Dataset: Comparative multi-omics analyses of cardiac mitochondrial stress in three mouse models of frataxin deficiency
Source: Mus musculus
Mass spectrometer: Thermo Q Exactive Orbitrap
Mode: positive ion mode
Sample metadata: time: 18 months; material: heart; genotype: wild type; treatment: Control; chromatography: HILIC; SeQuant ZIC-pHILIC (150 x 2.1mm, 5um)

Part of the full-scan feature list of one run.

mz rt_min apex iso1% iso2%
114.091 10.43 1.1e6 - -
897.163 10.43 6.1e5 31 35
647.134 10.44 1.8e6 17 16
772.149 10.44 9.9e5 22 29
397.105 10.44 5.4e5 - -
147.076 10.46 4.3e8 6 1
130.050 10.46 1.5e8 5 -
84.044 10.46 4.1e6 6 -
148.073 10.46 3.4e6 4 -
101.071 10.46 2.4e6 5 -
171.149 10.46 1.3e6 - -
272.091 10.46 1.0e6 14 -
81.045 10.48 1.2e6 - -
172.080 10.48 8.4e5 - -
158.154 10.48 8.0e5 - -
131.047 10.48 5.2e5 - -
293.145 10.50 2.6e6 9 -
147.081 10.50 2.3e6 - -
380.112 10.50 1.3e6 12 -
147.086 10.50 5.4e5 - -
384.089 10.54 7.1e5 20 17
104.070 10.56 2.7e6 4 -
118.086 10.56 2.0e6 - -
169.058 10.56 1.8e6 6 -
165.051 10.56 6.0e5 - -
201.016 10.60 1.0e6 6 -
574.094 10.62 9.3e5 17 5
198.123 10.65 4.6e5 11 -
168.044 10.67 6.4e5 - -
309.129 10.69 1.3e6 14 -
194.084 10.71 8.3e5 - -
170.057 10.71 4.4e5 - -
212.095 10.75 4.6e7 8 4
133.061 10.75 1.5e7 4 1
84.044 10.75 5.3e5 - -
116.034 10.75 5.3e5 - -
118.061 10.77 9.8e6 3 5
156.077 10.77 6.1e6 - -
87.055 10.77 6.4e5 - -
210.087 10.77 5.2e5 9 63
233.113 10.77 4.7e5 - -
227.113 10.79 1.5e7 9 1
76.039 10.79 3.7e6 2 -
73.789 10.79 2.1e6 - -
200.068 10.79 1.4e6 6 -
73.788 10.79 7.7e5 - -
163.071 10.79 5.6e5 - -
231.097 10.79 5.3e5 - -
664.115 10.81 4.6e7 25 6
332.561 10.81 2.7e7 25 -
123.055 10.81 6.8e6 7 -
83.060 10.81 3.1e6 - -
542.068 10.81 1.5e6 21 -
686.098 10.81 1.2e6 25 7
371.550 10.81 1.1e6 24 -
216.063 10.83 1.1e7 5 1
675.104 10.83 8.6e5 56 -
73.789 10.85 1.7e6 - -
150.076 10.85 7.3e5 7 -
360.149 10.85 5.0e5 13 -
176.103 10.87 5.8e7 - -
106.050 10.87 1.4e7 3 -
239.139 10.87 4.9e5 12 -
238.045 10.87 4.9e5 - -
88.039 10.87 4.4e5 - -
426.047 10.89 1.8e6 16 -
116.070 10.89 6.1e5 - -
164.092 10.89 5.2e5 - -
132.077 10.91 3.2e8 4 -
162.112 10.91 1.6e7 - -
126.022 10.91 1.4e7 2 5
399.144 10.91 7.9e6 16 4
90.055 10.91 3.9e6 - -
118.086 10.91 3.1e6 - -
133.074 10.91 3.1e6 - -
258.110 10.91 3.0e6 - -
204.123 10.91 2.7e6 - -
343.164 10.91 2.6e6 - -
229.154 10.91 2.3e6 - -
160.133 10.91 1.8e6 - -
167.048 10.91 1.2e6 - -
104.107 10.91 1.1e6 - -
262.128 10.91 8.3e5 - -
143.048 10.91 6.0e5 - -
176.103 10.93 9.2e7 7 1
159.076 10.93 2.8e7 7 1
113.071 10.93 1.9e6 5 -
177.100 10.93 1.0e6 - -
81.045 10.93 9.1e5 - -
200.103 10.93 7.8e5 8 -
124.087 10.93 4.5e5 - -
261.144 10.95 1.1e7 12 26
559.157 10.95 3.4e6 20 -
198.085 10.95 2.2e6 7 -
637.135 10.95 5.2e5 22 -
351.198 10.97 7.5e5 12 -
81.045 10.99 9.0e5 - -
370.052 11.01 1.1e6 - -
260.135 11.05 1.0e6 - -
83.060 11.09 3.8e6 - -
114.066 11.09 2.6e6 - -
130.050 11.09 8.7e5 - -
348.070 11.11 1.1e8 11 2
695.132 11.11 4.7e6 26 6
184.064 11.11 9.2e5 - -
184.073 11.15 1.3e8 5 1
531.136 11.15 5.0e6 18 4
262.050 11.17 4.1e6 4 3
367.139 11.19 1.3e6 15 -
245.113 11.27 3.2e6 11 1
147.076 11.27 2.6e6 - -
655.153 11.27 5.3e5 26 9
104.070 11.29 1.3e6 - -
137.071 11.29 6.9e5 - -
308.091 11.31 5.4e7 11 4
615.174 11.33 1.3e6 25 8
81.045 11.33 9.8e5 - -
519.178 11.33 8.6e5 22 9
179.048 11.33 5.3e5 8 -
326.108 11.33 5.0e5 11 -
137.071 11.35 8.7e5 - -
637.157 11.35 4.8e5 23 11
136.062 11.37 8.2e6 6 -
118.086 11.37 2.1e6 - -
171.076 11.37 1.4e6 - -
84.044 11.37 1.4e6 - -
114.066 11.39 2.5e6 - -
137.071 11.39 9.2e5 11 -
247.093 11.41 1.6e6 11 -
330.072 11.43 7.3e6 11 4
156.077 11.43 2.4e6 7 -
346.046 11.43 7.8e5 13 -
148.060 11.49 3.5e8 6 1
130.050 11.49 4.6e7 5 1
102.055 11.49 5.9e6 4 -
84.044 11.49 4.1e6 5 -
171.076 11.49 4.0e6 7 -
149.057 11.49 1.3e6 - -
131.034 11.49 4.7e5 - -
212.095 11.51 2.3e7 8 4
295.113 11.51 9.2e5 11 -
194.084 11.51 7.3e5 12 -
170.042 11.51 5.0e5 - -
192.024 11.53 9.5e5 7 -
148.068 11.55 1.4e6 - -
234.077 11.55 1.0e6 8 4
148.069 11.55 8.5e5 - -
171.113 11.57 1.3e6 - -
171.149 11.57 1.2e6 - -
768.122 11.59 1.1e6 26 8
232.140 11.59 4.2e5 8 -
83.060 11.61 2.7e6 - -
162.076 11.61 1.4e6 6 -
231.097 11.63 2.3e6 10 1
489.114 11.65 1.4e6 16 4
134.045 11.71 1.6e7 5 1
83.060 11.71 2.7e6 - -
104.070 11.71 1.5e6 5 -
88.039 11.71 1.3e6 3 -
206.152 11.71 1.0e6 20 -
171.149 11.71 9.8e5 - -
178.008 11.71 4.4e5 5 -
95.060 11.71 4.3e5 - -
116.034 11.74 1.1e6 3 -
156.077 11.84 1.9e6 - -
233.149 11.86 1.3e6 12 -
249.063 11.86 7.1e5 9 -
219.134 11.88 5.5e5 10 -
83.060 11.90 1.7e6 - -
247.140 11.90 5.4e5 9 6
130.050 11.97 1.1e6 - -
384.114 11.99 1.4e6 14 2
310.113 11.99 6.8e5 12 -
142.026 12.01 4.5e6 2 1
140.011 12.01 1.2e6 3 2
202.071 12.01 9.7e5 10 -
345.034 12.05 1.2e6 7 -
314.039 12.05 6.5e5 - -
190.047 12.05 6.4e5 4 -
242.078 12.05 4.4e5 8 -
173.021 12.07 8.9e6 4 1
195.003 12.07 1.4e6 4 -
98.984 12.07 9.6e5 - -
220.081 12.07 4.9e5 9 -
83.060 12.12 2.2e6 - -
560.078 12.12 1.7e6 18 4
171.113 12.16 1.2e6 - -
315.079 12.18 2.0e6 10 2
212.043 12.26 6.2e6 4 -
293.097 12.26 4.7e6 11 2
325.042 12.28 1.1e6 12 2
305.047 12.30 9.3e5 7 9
428.036 12.32 3.6e7 11 3
212.095 12.32 1.7e7 7 4
114.091 12.32 9.0e5 - -
855.065 12.36 1.4e6 29 9
245.042 12.36 4.4e5 - -
162.112 12.38 3.3e6 7 -
83.060 12.38 2.8e6 - -
204.123 12.38 1.1e6 - -
